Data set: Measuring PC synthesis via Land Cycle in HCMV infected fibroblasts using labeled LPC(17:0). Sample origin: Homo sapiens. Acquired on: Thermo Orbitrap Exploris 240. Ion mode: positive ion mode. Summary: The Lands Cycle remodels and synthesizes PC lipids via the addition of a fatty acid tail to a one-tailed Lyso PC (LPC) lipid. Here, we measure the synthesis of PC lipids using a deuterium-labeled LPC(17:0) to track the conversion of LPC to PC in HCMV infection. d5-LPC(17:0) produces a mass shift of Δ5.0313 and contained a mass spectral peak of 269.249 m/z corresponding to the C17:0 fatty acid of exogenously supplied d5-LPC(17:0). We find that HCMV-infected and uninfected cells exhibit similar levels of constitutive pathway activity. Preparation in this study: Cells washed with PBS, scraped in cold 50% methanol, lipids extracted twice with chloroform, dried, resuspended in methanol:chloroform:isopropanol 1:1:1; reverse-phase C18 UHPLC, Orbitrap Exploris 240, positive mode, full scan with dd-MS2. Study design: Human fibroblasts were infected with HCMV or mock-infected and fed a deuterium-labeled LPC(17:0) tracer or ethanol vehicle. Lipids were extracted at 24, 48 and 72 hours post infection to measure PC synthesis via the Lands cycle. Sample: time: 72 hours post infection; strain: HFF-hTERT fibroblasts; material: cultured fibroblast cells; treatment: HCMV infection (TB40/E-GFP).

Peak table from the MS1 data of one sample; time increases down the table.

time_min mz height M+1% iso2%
8.35 796.5836 4.0e5 - -
8.35 890.7434 3.5e5 - -
8.35 884.7550 2.5e5 - -
8.35 905.7627 2.2e5 - -
8.35 682.6343 1.9e5 - -
8.35 743.6227 1.6e5 - -
8.35 894.6265 1.4e5 - -
8.36 762.5287 1.8e5 - -
8.36 1150.8188 1.5e5 - -
8.37 612.5921 2.0e5 - -
8.37 849.6974 1.3e5 - -
8.38 775.6407 1.0e6 - -
8.38 596.5971 9.9e5 45 -
8.38 740.6399 7.7e5 - -
8.38 637.5957 6.8e5 - -
8.38 621.4970 5.7e5 - -
8.38 874.7492 5.6e5 - -
8.38 1241.0751 5.0e5 - -
8.38 778.6557 4.1e5 45 -
8.38 696.6146 3.7e5 55 -
8.38 772.6658 3.6e5 - -
8.38 724.6457 3.4e5 54 -
8.38 880.7595 3.3e5 - -
8.38 737.7125 3.2e5 - -
8.38 720.6503 3.2e5 - -
8.38 786.6812 3.0e5 - -
8.38 830.6732 3.0e5 - -
8.38 742.6194 2.9e5 - -
8.38 872.6376 2.3e5 - -
8.38 738.6237 2.3e5 - -
8.38 721.6815 2.2e5 - -
8.38 729.6063 2.0e5 - -
8.38 797.5862 1.7e5 - -
8.38 279.1591 1.6e5 - -
8.38 707.6674 1.1e5 - -
8.39 756.6350 8.0e5 - -
8.39 765.6432 7.7e5 - -
8.39 749.7134 6.9e5 49 -
8.39 380.3524 6.0e5 - -
8.39 680.7034 4.8e5 57 -
